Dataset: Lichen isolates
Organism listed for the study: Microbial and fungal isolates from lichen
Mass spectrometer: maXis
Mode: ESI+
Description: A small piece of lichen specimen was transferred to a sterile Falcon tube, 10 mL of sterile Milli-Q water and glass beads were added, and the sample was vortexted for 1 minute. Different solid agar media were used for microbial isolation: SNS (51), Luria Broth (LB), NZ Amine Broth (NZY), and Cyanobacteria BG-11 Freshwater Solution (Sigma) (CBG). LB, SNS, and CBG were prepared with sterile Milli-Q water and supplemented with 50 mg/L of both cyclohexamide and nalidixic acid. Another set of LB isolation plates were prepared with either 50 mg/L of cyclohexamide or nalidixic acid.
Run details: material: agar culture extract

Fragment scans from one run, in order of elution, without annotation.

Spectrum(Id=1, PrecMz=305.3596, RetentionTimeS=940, mz_array=[83.8727,131.1458,142.1092,147.1072,149.0226,150.0344,154.1295,164.9213,167.0258,180.2211,203.9425,214.1383,229.7451,239.1677,240.1626,245.8041,255.2133,260.2858,263.1990,283.8707,286.7340,302.9231], intensity_array=[0.31,0.32,0.44,0.32,1.00,0.33,0.51,0.30,0.42,0.50,0.42,0.42,0.31,0.34,0.42,0.42,0.30,0.31,0.43,0.31,0.37,0.39])

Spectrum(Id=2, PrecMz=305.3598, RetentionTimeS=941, mz_array=[93.0869,121.0270,121.9700,149.0253,178.1063,220.9432,225.2733,229.1571,242.0376,256.0751,263.8964,286.2453,286.8549,302.9239], intensity_array=[0.30,0.34,0.45,1.00,0.31,0.36,0.39,0.35,0.40,0.33,0.32,0.32,0.33,0.22])

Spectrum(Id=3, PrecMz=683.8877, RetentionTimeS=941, mz_array=[111.1193,186.0827,205.2016,219.2077,237.2242,248.2116,260.1282,280.2681,324.2067,342.6614,347.1785,449.3407,460.1173,464.6953,482.4076,498.9389,530.0574,543.3322,546.9697,547.4725,548.4691,550.0872,567.3562,592.2291,611.3273,666.0328,680.5114,681.5256], intensity_array=[0.23,0.21,0.27,0.27,0.36,0.23,0.25,0.24,0.23,0.21,0.22,0.23,0.27,0.21,0.24,0.22,0.22,0.25,0.39,1.00,0.35,0.26,0.28,0.24,0.27,0.23,0.27,0.28])

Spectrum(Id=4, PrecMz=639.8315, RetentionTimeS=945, mz_array=[133.0831,134.8840,145.0609,146.0668,170.0949,172.0675,214.1212,215.0948,226.9523,227.2042,228.1259,237.0037,252.8132,362.9155,374.7415,390.8530,406.0237,425.2783,469.2973,530.8746,553.3032,554.3250,565.6104,574.0646,611.0241,616.0411,627.3621,637.1177], intensity_array=[0.40,0.45,1.00,0.38,0.41,0.49,0.49,0.44,0.47,0.39,0.45,0.41,0.52,0.46,0.46,0.48,0.43,0.44,0.40,0.41,0.91,0.57,0.53,0.40,0.53,0.49,0.39,0.39])

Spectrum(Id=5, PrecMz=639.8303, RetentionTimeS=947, mz_array=[185.0800,199.1006,213.1089,226.9541,227.1259,262.1026,281.9965,306.0891,309.2510,315.1889,355.1187,357.1538,391.1868,413.3121,422.1854,434.8294,435.3607,445.2175,544.0148,553.2934,581.2126,587.7449,588.8694,608.6843,618.1160,625.8171,627.9143,637.5175], intensity_array=[0.66,0.78,0.78,0.75,0.66,0.69,0.66,0.75,0.71,0.92,0.68,0.66,0.73,0.95,0.73,0.88,0.76,0.78,0.69,1.00,0.71,0.78,0.80,0.69,0.78,0.78,0.78,0.95])

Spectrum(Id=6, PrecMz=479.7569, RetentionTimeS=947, mz_array=[113.0849,125.1104,127.1460,168.0740,177.0486,203.1662,225.1423,228.1555,275.2315,284.8336,321.3294,322.3247,337.1448,378.3625,405.3578,421.3601,423.3718,434.1410,459.1368,461.4253,461.4932,461.9635,462.4304,463.4346,477.4233], intensity_array=[0.22,0.27,0.17,0.17,0.17,0.21,0.22,0.26,0.19,0.17,0.12,0.19,0.22,0.19,0.17,0.42,0.27,0.18,0.22,1.00,0.19,0.23,0.32,0.41,0.32])

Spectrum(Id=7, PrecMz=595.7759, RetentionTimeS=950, mz_array=[108.0847,111.0399,155.0662,157.0882,171.0609,183.0982,199.0891,200.1079,201.0704,237.1843,240.0057,254.8736,271.1614,283.2813,312.9713,344.2736,469.2424,481.0462,509.2725,518.7773,534.3458,543.3150,543.9274,555.6464,555.9700,575.7770,592.4842,593.7325], intensity_array=[0.48,0.52,0.76,0.49,0.55,0.51,0.48,0.50,0.46,0.50,0.46,0.49,0.51,0.50,0.48,0.62,0.64,0.47,1.00,0.62,0.48,0.55,0.47,0.59,0.47,0.47,0.51,0.49])

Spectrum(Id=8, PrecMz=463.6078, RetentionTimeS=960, mz_array=[112.0511,127.0364,156.0736,170.0514,188.0650,195.2262,216.0918,217.0668,243.1238,269.7645,294.7009,301.1469,337.1603,338.1656,344.8401,377.1946,378.2019,393.0012,393.2162,393.7273,394.3277,410.1977,413.7796,425.2224,458.0655,461.2975,461.8590], intensity_array=[0.69,1.00,0.51,0.55,0.72,0.55,0.55,0.54,0.62,0.94,0.68,0.68,0.43,0.52,0.71,0.97,0.57,0.55,0.62,0.62,0.55,0.49,0.62,0.62,0.63,0.63,0.55])

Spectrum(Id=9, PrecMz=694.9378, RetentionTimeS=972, mz_array=[109.1114,111.1199,120.9666,139.0970,154.0610,163.1485,164.0102,197.9880,237.2265,265.9673,295.2747,311.2991,317.2531,409.2506,413.2079,427.2494,437.8654,535.4718,541.1763,550.5057,552.5197,557.2957,557.4608,655.4200,670.4857,679.6149,686.4894,692.4897], intensity_array=[0.28,0.32,1.00,0.50,0.27,0.26,0.79,0.26,0.38,0.28,0.29,0.25,0.30,0.27,0.28,0.25,0.25,0.43,0.25,0.29,0.25,0.26,0.64,0.36,0.28,0.28,0.36,0.26])

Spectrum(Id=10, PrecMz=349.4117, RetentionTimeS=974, mz_array=[96.0536,117.1349,135.0903,150.0839,165.1088,194.1143,288.6828,293.9636,315.0635,330.2121,347.2479,347.2793], intensity_array=[0.40,0.37,0.39,0.28,0.27,1.00,0.49,0.27,0.28,0.37,0.30,0.38])

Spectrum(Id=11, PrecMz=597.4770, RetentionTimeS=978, mz_array=[195.1784,226.9466,275.0705,299.2397,302.1344,344.2519,355.3195,370.1954,390.3658,402.0966,453.8793,478.1014,488.6612,506.7576,512.3538,513.5029,513.9990,551.3546,555.3188,572.0266,595.0938,595.3690], intensity_array=[1.00,0.61,0.88,0.72,0.70,0.67,0.86,0.77,0.67,0.72,0.79,0.63,0.97,0.67,0.67,0.84,0.72,0.61,0.75,0.82,0.61,0.47])

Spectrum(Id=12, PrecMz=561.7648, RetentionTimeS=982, mz_array=[173.0983,209.1640,232.8939,283.1021,288.9132,342.2702,344.2793,350.2785,359.2161,367.2971,371.1547,413.1653,424.2103,479.3050,481.1276,492.3694,518.9888,526.3350,532.7542,539.0090,559.2997,559.3755,559.5397,559.8080], intensity_array=[0.62,0.90,0.71,0.76,0.60,0.69,0.62,0.64,0.64,0.60,1.00,0.74,0.76,0.84,0.62,0.62,0.65,0.93,0.65,0.76,0.95,0.69,0.67,0.93])

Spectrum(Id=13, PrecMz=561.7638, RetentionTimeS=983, mz_array=[175.0304,209.2016,277.1551,288.9201,319.2133,354.8964,373.2930,405.0284,419.0709,428.9734,451.3460,456.1522,461.2701,496.9763,519.2112,528.3730,543.5039,552.8627,556.6587,558.7731,559.5212,560.1379], intensity_array=[0.62,0.67,0.77,0.65,0.73,0.92,0.77,0.75,1.00,0.77,0.82,0.63,0.70,0.68,0.65,0.77,0.60,0.58,0.80,0.72,1.00,0.62])

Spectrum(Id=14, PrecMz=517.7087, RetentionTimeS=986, mz_array=[132.1009,173.0826,176.0268,230.7642,251.0240,256.9759,328.2487,339.9583,356.2507,362.1371,431.3544,497.3666,515.2290], intensity_array=[0.96,0.90,0.92,1.00,0.73,0.98,0.85,0.62,1.00,0.88,0.79,0.94,0.88])

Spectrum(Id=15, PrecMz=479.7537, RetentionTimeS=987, mz_array=[77.0867,97.0999,101.0387,115.0577,120.9579,125.1082,167.0656,173.0277,214.9238,225.1415,226.1420,304.1519,321.3259,339.2438,347.1724,352.1691,355.3500,370.1665,398.2694,419.1889,421.3630,422.3698,423.3891,435.1977,459.3448,461.4292,462.4282,477.3189], intensity_array=[0.29,0.27,0.27,0.25,0.24,0.46,0.24,0.31,0.26,0.34,0.22,0.28,0.37,0.25,0.28,0.29,0.22,0.23,0.23,0.31,0.85,0.33,0.47,0.25,0.23,1.00,0.64,0.76])

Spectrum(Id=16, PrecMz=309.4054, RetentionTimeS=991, mz_array=[60.9859,81.9657,96.0911,106.8624,109.0995,111.0454,138.9711,146.1810,149.0240,154.0346,177.1271,186.1444,206.8031,213.9221,221.1535,221.8367,222.1592,224.1960,249.0802,251.9491,270.2855,283.0627,284.2908,291.6938,295.1019,303.0779,303.3205,307.1585], intensity_array=[0.62,0.54,0.50,0.61,0.52,0.42,0.52,0.55,0.48,0.55,0.50,0.63,0.51,0.58,0.98,0.42,0.51,0.44,0.54,0.48,0.50,0.46,0.88,0.43,0.43,0.57,1.00,0.75])

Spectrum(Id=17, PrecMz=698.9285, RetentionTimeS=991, mz_array=[51.0367,91.9320,109.1026,120.9656,121.1011,135.1166,141.1255,141.9021,153.1268,164.0077,182.0142,225.2172,233.2264,251.2372,280.2673,427.2745,508.2538,535.4724,536.4887,557.4577,557.5663,558.4560,561.4876,562.4940,563.5030,656.4539,669.4734,675.7648], intensity_array=[0.05,0.05,0.05,0.18,0.07,0.05,0.06,0.05,0.05,0.27,0.05,0.05,0.08,0.08,0.07,0.08,0.05,0.17,0.08,0.12,0.05,0.08,1.00,0.21,0.06,0.06,0.11,0.05])

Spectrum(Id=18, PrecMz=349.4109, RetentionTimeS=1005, mz_array=[145.1054,191.1014,200.0157,216.8921,280.8912,281.1381,282.9492,294.8937,339.2596], intensity_array=[0.87,0.81,0.89,1.00,0.81,0.65,0.67,0.76,0.85])

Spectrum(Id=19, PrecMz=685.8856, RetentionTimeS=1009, mz_array=[98.1088,121.1008,150.1532,154.1338,158.9608,226.9504,227.1217,242.8525,280.2620,456.8346,497.5910,503.3017,512.7732,544.4352,547.4711,548.4755,549.1477,549.4853,637.8880,639.9500,664.3996,683.6305], intensity_array=[0.10,0.10,0.12,0.11,0.08,0.11,0.10,0.08,0.05,0.10,0.08,0.07,0.08,0.05,1.00,0.27,0.07,0.15,0.08,0.08,0.09,0.07])

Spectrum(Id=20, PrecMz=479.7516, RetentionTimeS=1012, mz_array=[125.1075,139.0747,175.1471,177.1302,202.1009,227.1561,262.1799,287.1251,303.2415,318.2912,320.3213,321.3315,344.7390,357.1620,363.3174,382.0139,389.1715,411.3334,421.3499,442.2890,461.3578,461.4290,462.4323,463.4372,464.4400,466.4790,476.4369,477.3087], intensity_array=[0.29,0.24,0.31,0.24,0.33,0.27,0.33,0.27,0.27,0.28,0.28,0.43,0.23,0.30,0.24,0.29,0.29,0.31,0.31,0.25,0.24,1.00,0.57,0.36,0.41,0.36,0.25,0.40])

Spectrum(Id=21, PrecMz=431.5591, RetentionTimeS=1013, mz_array=[173.0835,226.9488,263.9937,284.8169,297.1467,311.2910,357.2522,364.9354,380.7122,429.3176], intensity_array=[0.55,1.00,0.62,0.49,0.54,0.47,0.55,0.41,0.54,0.74])

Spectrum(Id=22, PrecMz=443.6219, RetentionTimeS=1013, mz_array=[151.0247,155.9969,233.1652,241.1376,246.0658,302.9191,314.7828,366.2508,367.2453,389.1004,402.2876,403.0182,409.2654,418.2501,441.2639,441.2971], intensity_array=[0.53,0.49,0.48,0.45,0.41,0.49,0.40,0.49,0.38,0.55,0.39,0.45,0.49,0.41,1.00,0.39])

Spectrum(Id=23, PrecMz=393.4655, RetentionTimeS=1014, mz_array=[44.9568,149.0215,165.1609,192.1344,202.0442,208.1619,226.9545,251.9748,262.1776,284.0046,317.3438,318.2341,351.2376,366.8488,374.3061,391.2956], intensity_array=[0.39,0.35,0.44,0.46,0.45,0.38,0.39,0.37,1.00,0.37,0.36,0.37,0.39,0.40,0.38,0.46])

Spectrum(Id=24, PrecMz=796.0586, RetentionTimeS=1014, mz_array=[93.0688,223.0567,272.9917,301.1411,362.8962,366.1441,454.2097,508.2277,515.4322,594.2281,637.4753,656.5345,676.6144,690.1167,724.2151,724.4614,772.3994,780.3942,781.4614,792.5243,792.6588,794.4972], intensity_array=[0.83,0.79,0.67,0.53,0.62,0.69,0.71,0.78,0.50,0.66,0.66,0.60,0.60,0.60,0.76,0.62,0.71,0.53,0.60,0.64,0.60,1.00])

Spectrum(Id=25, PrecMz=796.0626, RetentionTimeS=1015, mz_array=[151.9650,229.0484,262.1408,265.9559,311.0027,333.2433,369.3031,381.2903,396.7713,402.3472,467.1187,506.3184,549.4872,561.4890,567.8132,589.4793,605.8910,692.8317,738.1545,754.4226,762.3951,778.3937,780.3842,781.4109,782.4179,783.0581,792.4454,794.5404], intensity_array=[0.73,0.64,0.69,0.70,0.78,0.56,0.56,0.72,0.77,0.58,0.61,0.70,0.64,0.81,0.59,0.55,0.55,0.77,0.73,0.66,0.67,0.67,0.52,0.73,0.67,0.62,0.56,1.00])

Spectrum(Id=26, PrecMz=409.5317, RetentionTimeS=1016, mz_array=[137.1339,149.0214,173.0780,181.9473,197.9472,265.1615,272.8859,301.1105,309.2071,338.9299,352.2823,367.2184,367.7027,371.1805,394.3337,407.2698], intensity_array=[0.73,0.83,0.90,0.75,0.83,0.73,1.00,0.94,0.79,1.00,0.85,0.94,0.85,0.69,0.77,0.75])

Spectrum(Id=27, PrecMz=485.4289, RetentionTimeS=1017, mz_array=[98.0989,139.1122,152.1640,171.0451,199.0239,227.2785,247.1095,255.0860,263.2667,265.9562,296.2076,309.1182,333.9597,357.3574,359.0105,373.2178,384.4169,396.7123,421.8511,431.8938,432.7501,441.2893,442.3098,442.5110,467.2397,473.1894,482.2888,482.7860], intensity_array=[0.59,0.66,0.77,0.59,0.65,0.58,0.62,0.65,0.70,0.73,0.73,0.61,0.63,0.58,0.69,0.69,0.69,0.68,0.70,0.61,0.59,1.00,0.65,0.73,0.75,0.69,0.76,0.77])

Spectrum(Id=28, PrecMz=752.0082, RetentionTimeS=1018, mz_array=[158.9682,221.0822,226.9487,298.1490,309.1287,349.1900,418.8569,427.0653,427.2380,433.2221,436.2007,455.3140,463.4155,493.1270,537.4698,678.4378,679.8015,711.4421,723.4608,728.4518,748.4688,749.4709,749.5131], intensity_array=[0.41,0.47,0.46,0.41,0.56,0.36,0.47,0.36,0.40,0.37,0.36,0.55,0.40,0.38,0.38,0.41,0.55,0.41,0.40,0.37,1.00,0.76,0.65])

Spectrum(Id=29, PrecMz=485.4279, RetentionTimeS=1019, mz_array=[148.9802,163.1470,226.0471,236.2499,331.7451,337.1156,339.9895,357.3495,375.2382,381.7451,405.0979,412.2575,416.7680,427.3158,438.1931,440.4325,441.2889,442.2984,449.7259,451.1912,452.3161,454.8756,467.4157,471.7272,482.2920,482.4310,482.7926,483.6904], intensity_array=[0.45,0.43,0.39,0.42,0.42,0.53,0.46,0.45,0.51,0.41,0.52,0.44,0.56,0.39,0.41,0.59,0.70,0.47,0.40,0.57,0.51,0.60,0.41,0.52,0.54,0.51,1.00,0.68])

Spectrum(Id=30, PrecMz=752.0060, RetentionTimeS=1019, mz_array=[64.0488,158.9606,197.9109,265.9560,315.1853,332.8259,362.9606,373.1214,414.2030,419.4798,420.8787,465.2115,496.4947,519.1042,584.2834,587.8961,623.0298,683.5308,686.4451,711.0817,726.8572,748.4839,749.3545,749.4930,749.5887,749.9265], intensity_array=[0.92,0.73,0.98,0.75,0.80,0.92,0.82,0.86,0.75,0.75,0.90,0.71,0.78,0.78,0.82,0.86,0.78,0.78,0.49,0.69,0.78,0.92,0.80,0.75,0.75,1.00])

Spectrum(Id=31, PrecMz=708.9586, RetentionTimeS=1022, mz_array=[120.9649,128.9554,137.1268,139.0275,165.0151,173.0937,184.8871,232.9737,237.2264,333.0182,372.0344,381.2515,385.6776,413.1992,446.4196,460.1485,540.8187,559.8243,563.5151,564.5005,565.5126,566.5120,609.0983,633.0419,667.4330,705.5298,706.5431,707.4184], intensity_array=[0.37,0.36,0.29,0.37,0.31,0.31,0.33,0.29,0.53,0.40,0.40,0.34,0.38,0.29,0.39,0.40,0.40,0.46,0.33,1.00,0.33,0.45,0.31,0.32,0.37,0.34,0.47,0.30])

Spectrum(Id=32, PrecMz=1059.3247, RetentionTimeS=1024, mz_array=[90.9751,112.9043,200.8891,213.1636,229.1269,245.1846,342.2238,370.2549,371.2620,391.2385,483.3472,484.3317,485.3461,535.4787,562.4924,563.1674,596.4372,677.4325,685.4520,687.4433,688.5102,695.5013,720.4653,746.4709,814.4633,892.8111,924.4229,986.6572], intensity_array=[0.33,0.33,0.36,0.31,0.36,0.36,0.37,0.41,0.51,0.43,0.77,0.73,0.33,0.33,0.34,0.34,0.36,0.35,1.00,0.39,0.33,0.73,0.37,0.37,0.33,0.39,0.31,0.34])

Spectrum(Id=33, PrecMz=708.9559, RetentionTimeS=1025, mz_array=[97.1022,139.1121,149.1308,151.1421,155.0069,164.0117,200.8581,219.2096,226.9533,233.1682,321.1437,365.1435,374.2522,413.2034,431.2610,540.7958,562.4858,563.4921,564.5068,565.5079,578.1246,583.8845,604.8975,638.9581,695.3692,705.5175,706.5304,706.6161], intensity_array=[0.21,0.21,0.21,0.21,0.26,0.36,0.20,0.20,0.28,0.21,0.19,0.24,0.19,0.25,0.22,0.21,0.20,0.47,1.00,0.74,0.20,0.19,0.25,0.19,0.22,0.39,0.36,0.27])

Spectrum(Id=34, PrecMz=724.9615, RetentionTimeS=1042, mz_array=[120.9646,122.1035,123.1147,135.1156,164.0075,184.0928,237.2144,238.2237,265.9692,311.2733,325.2794,401.2050,427.2229,432.2701,457.2300,561.4846,562.4962,563.4946,564.5080,583.4741,584.4733,601.4773,681.4297,685.4402,693.4559,714.9820,721.4623,722.4724], intensity_array=[0.56,0.17,0.16,0.20,1.00,0.17,0.17,0.17,0.16,0.17,0.17,0.15,0.23,0.17,0.18,0.38,0.21,0.25,0.21,0.38,0.22,0.17,0.17,0.30,0.21,0.17,0.37,0.42])

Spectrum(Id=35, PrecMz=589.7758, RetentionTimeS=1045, mz_array=[173.0801,235.0920,246.1872,265.9590,311.2505,311.2903,312.2529,334.2027,337.3241,339.1055,408.2311,446.3057,456.2978,461.1559,547.4831,554.8729,555.3464,585.6158,586.5069,587.3345], intensity_array=[0.62,0.71,0.65,0.78,0.65,0.86,0.64,0.74,0.53,0.64,0.62,0.62,0.74,0.64,0.88,1.00,0.64,0.65,0.71,0.67])

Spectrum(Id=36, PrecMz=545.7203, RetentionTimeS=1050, mz_array=[226.9573,271.9237,303.8893,307.9644,311.2534,331.2341,333.1488,339.2010,351.3754,394.1874,495.8695,510.3062,511.3148,528.5439,531.4479,542.4763,542.8100,543.2521,543.3862,544.0530], intensity_array=[0.57,0.69,0.63,0.66,0.68,1.00,0.72,0.62,0.68,0.74,0.55,0.75,0.74,0.57,0.58,0.62,0.60,0.71,0.46,0.60])

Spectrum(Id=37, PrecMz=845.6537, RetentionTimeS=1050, mz_array=[257.2639,301.1070,355.2805,370.2902,435.2739,489.1622,516.4282,549.4977,555.2640,697.4952,699.4935,700.5095,842.6219], intensity_array=[0.74,0.77,0.60,1.00,0.83,1.00,0.77,0.68,0.98,0.79,0.77,0.81,0.74])

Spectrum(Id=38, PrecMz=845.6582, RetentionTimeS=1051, mz_array=[158.9604,161.0974,186.7993,290.1262,301.1139,329.2562,355.2707,372.1647,439.2555,464.9109,555.2745,557.4539,588.5134,596.9662,605.9789,642.4628,698.4774,700.4936,710.7576,718.2885,732.4946,802.4117,822.1518,822.2260,829.4361,841.6114], intensity_array=[0.67,0.75,0.82,0.89,0.75,0.95,0.72,0.77,0.61,1.00,0.74,0.74,0.72,0.65,0.65,0.93,0.75,0.70,0.70,0.84,0.67,0.58,0.88,0.68,0.67,0.65])

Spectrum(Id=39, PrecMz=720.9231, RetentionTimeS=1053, mz_array=[109.1017,111.1165,118.1196,119.8689,123.1194,164.0097,167.9765,223.2290,232.7673,287.1967,295.9232,301.2036,311.2625,362.9302,391.2501,413.2046,416.2260,480.2570,541.8557,561.4865,561.7919,562.4911,583.4670,584.4710,613.2352,629.1433,668.6725,677.4099], intensity_array=[0.22,0.23,0.22,0.20,0.23,1.00,0.37,0.23,0.23,0.34,0.25,0.22,0.24,0.23,0.21,0.37,0.33,0.23,0.22,0.90,0.23,0.32,0.36,0.25,0.23,0.23,0.21,0.31])

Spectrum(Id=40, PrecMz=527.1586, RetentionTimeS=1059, mz_array=[119.0903,150.1236,153.0584,173.0831,237.1865,269.2464,295.1772,346.2028,355.9927,366.2390,388.8449,389.8736,425.1917,458.3232,495.3423,501.3073,516.8306,524.3620,524.4689,524.8177,525.2599,525.2935,525.4059], intensity_array=[0.62,0.46,0.57,0.43,0.58,0.44,0.48,1.00,0.43,0.54,0.51,0.44,0.52,0.48,0.46,0.51,0.49,0.75,0.47,0.74,0.52,0.41,0.38])

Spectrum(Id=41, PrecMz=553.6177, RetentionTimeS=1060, mz_array=[149.0262,150.0262,158.9680,161.0772,191.1261,225.0101,249.0678,252.2399,264.9120,301.1415,321.1902,325.2753,356.3232,361.1847,377.3801,397.2984,412.0593,419.1799,420.1810,451.2881,458.9071,461.4424,465.3700,490.1308,511.3134,540.4529,551.4103,551.6310], intensity_array=[1.00,0.73,0.55,0.55,0.57,0.61,0.57,0.64,0.74,0.53,0.57,0.55,0.53,0.57,0.56,0.58,0.58,0.77,0.64,0.52,0.75,0.69,0.60,0.52,0.62,0.57,0.53,0.64])

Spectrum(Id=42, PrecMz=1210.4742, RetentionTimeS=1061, mz_array=[184.8952,290.1906,314.1968,353.7851,371.1559,374.2365,397.2033,447.8962,487.2366,535.4705,536.4702,553.2570,554.2569,555.2444,555.2799,563.5162,662.9221,676.4899,677.5074,680.4221,699.4776,859.8569,1011.4149,1030.6315,1074.5873,1075.6169,1119.5709,1207.8129], intensity_array=[0.10,0.08,0.09,0.11,0.11,0.08,0.08,0.10,0.08,0.27,0.15,1.00,0.29,0.09,0.08,0.08,0.10,0.35,0.12,0.09,0.08,0.09,0.09,0.11,0.14,0.16,0.09,0.08])

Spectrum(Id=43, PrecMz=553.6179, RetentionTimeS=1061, mz_array=[118.1280,134.0752,212.0694,282.0993,284.1046,287.1950,298.3543,309.2538,365.7400,414.0807,419.1783,419.2264,420.1881,448.4896,467.9182,481.2596,485.1127,504.5194,524.5437,527.4231,535.0816,544.1034,549.7383,551.3723,551.6268], intensity_array=[0.30,0.30,0.39,0.46,0.37,0.42,0.32,0.34,0.34,0.30,1.00,0.80,0.35,0.39,0.38,0.38,0.37,0.34,0.42,0.37,0.40,0.36,0.42,0.34,0.41])

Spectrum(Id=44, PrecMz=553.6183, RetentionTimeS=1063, mz_array=[160.0484,278.1500,285.1050,298.1342,335.2364,355.1896,395.1991,401.2501,419.1764,437.8011,455.3146,486.6963,491.2588,510.4811,514.0477,518.3286,518.4781,550.2799,550.9522,551.5361], intensity_array=[0.83,0.64,0.70,0.64,0.57,0.64,0.57,0.67,1.00,0.71,0.51,0.59,0.59,0.80,0.71,0.60,0.64,0.56,0.71,0.56])

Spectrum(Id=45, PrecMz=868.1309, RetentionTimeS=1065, mz_array=[46.0655,118.1261,120.9693,130.0150,164.0071,176.9976,207.2070,261.1288,347.2775,353.2541,447.3541,455.2958,461.4271,466.2550,536.4730,537.4832,557.4449,561.4734,587.4042,614.4627,655.4337,661.8625,698.4756,699.4877,721.4814,828.4171,865.6491,866.4162], intensity_array=[0.30,0.26,0.27,0.31,0.34,0.35,0.28,0.52,0.25,0.34,0.26,0.26,0.32,0.39,0.25,0.28,0.29,0.32,0.27,0.28,0.27,0.25,1.00,0.29,0.25,0.31,0.38,0.28])

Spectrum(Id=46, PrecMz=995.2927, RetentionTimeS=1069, mz_array=[201.1229,227.1768,229.1266,230.1213,296.2273,297.1765,316.2134,324.2169,325.2332,328.1852,342.2179,427.2574,437.2992,441.2822,455.3081,469.3251,525.2834,526.3804,554.3741,555.3723,568.3942,622.4464,657.4225,672.4462,684.4973,720.4470,722.4744,857.4395], intensity_array=[0.51,0.38,0.36,0.36,0.30,0.37,0.31,0.81,0.28,0.65,0.41,0.29,0.40,0.47,1.00,0.35,0.37,0.27,0.45,0.29,0.28,0.31,0.40,0.66,0.39,0.36,0.33,0.36])

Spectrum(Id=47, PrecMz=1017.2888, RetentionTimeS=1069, mz_array=[144.9302,173.0803,185.9923,217.1116,232.9156,265.9685,383.2814,414.2750,553.2613,583.4708,587.5524,681.6476,690.0106,693.4188,720.4449,746.4630,747.4914,773.6708,786.4556,920.5410,924.8684,964.7561,968.3474,988.6432,998.0622,1013.7726,1015.0515,1015.7177], intensity_array=[0.59,0.64,0.82,0.59,0.77,0.61,0.74,0.59,0.72,0.87,0.57,0.77,0.62,0.64,1.00,0.67,0.62,0.57,0.61,0.69,0.57,0.43,0.57,0.57,0.57,0.52,0.49,0.59])

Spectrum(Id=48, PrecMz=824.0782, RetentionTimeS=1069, mz_array=[158.9653,217.1062,253.1347,325.0991,343.1180,381.2819,393.2875,403.3090,448.7930,456.2932,515.4558,525.0815,715.4695,717.2162,720.4676,762.7620,801.4367,806.3785,807.4185,820.3863,821.5788,822.3991], intensity_array=[0.40,1.00,0.44,0.49,0.61,0.65,0.33,0.42,0.40,0.48,0.45,0.47,0.45,0.40,0.76,0.39,0.53,0.39,0.39,0.53,0.56,0.48])

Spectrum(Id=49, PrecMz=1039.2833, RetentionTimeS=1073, mz_array=[111.1144,123.1146,201.1344,207.1382,217.1413,245.1895,265.9008,355.2726,356.2371,388.2844,401.2864,402.2915,424.2407,451.3180,467.2995,481.2953,501.9806,562.4780,578.3806,578.7225,618.3800,672.4130,685.4567,851.5809,883.4598,1002.5717,1020.5859,1027.3477], intensity_array=[0.36,0.45,0.48,0.40,0.45,0.46,0.43,0.40,0.41,0.37,0.53,0.50,0.44,0.45,0.37,0.40,0.40,0.38,0.38,0.48,0.45,0.37,0.38,0.37,0.45,0.37,1.00,0.38])

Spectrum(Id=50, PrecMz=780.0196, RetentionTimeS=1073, mz_array=[130.9878,168.0629,173.0830,184.0737,185.9872,208.0039,226.9454,351.3009,393.3269,439.5352,443.2681,447.3787,448.7306,455.2533,455.3467,491.1888,536.4761,542.2541,586.7773,621.5060,650.7810,660.9465,720.4509,733.4539,763.0108,777.4672,778.4852,780.0213], intensity_array=[0.67,0.71,0.85,0.82,0.89,0.91,0.85,0.78,0.67,0.64,0.64,0.64,0.78,0.93,0.71,0.69,0.60,0.91,0.71,0.69,0.67,0.67,1.00,0.73,0.67,0.82,0.69,0.67])

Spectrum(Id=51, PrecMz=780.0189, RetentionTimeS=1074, mz_array=[93.9405,107.0500,154.1413,173.0797,184.0740,207.9985,227.9578,241.0169,302.2131,321.1695,350.2060,357.1996,474.2593,505.2096,511.2758,526.3059,531.8115,552.5100,558.4703,645.2668,684.0937,699.4874,720.4581,734.4307,754.7356,776.5367,777.5441,778.4161], intensity_array=[0.67,0.84,0.81,0.88,0.89,0.77,0.81,0.61,0.72,0.63,0.81,0.67,0.72,0.81,0.82,0.86,0.68,0.74,0.75,0.84,0.84,0.67,1.00,0.68,0.79,0.67,0.68,0.98])
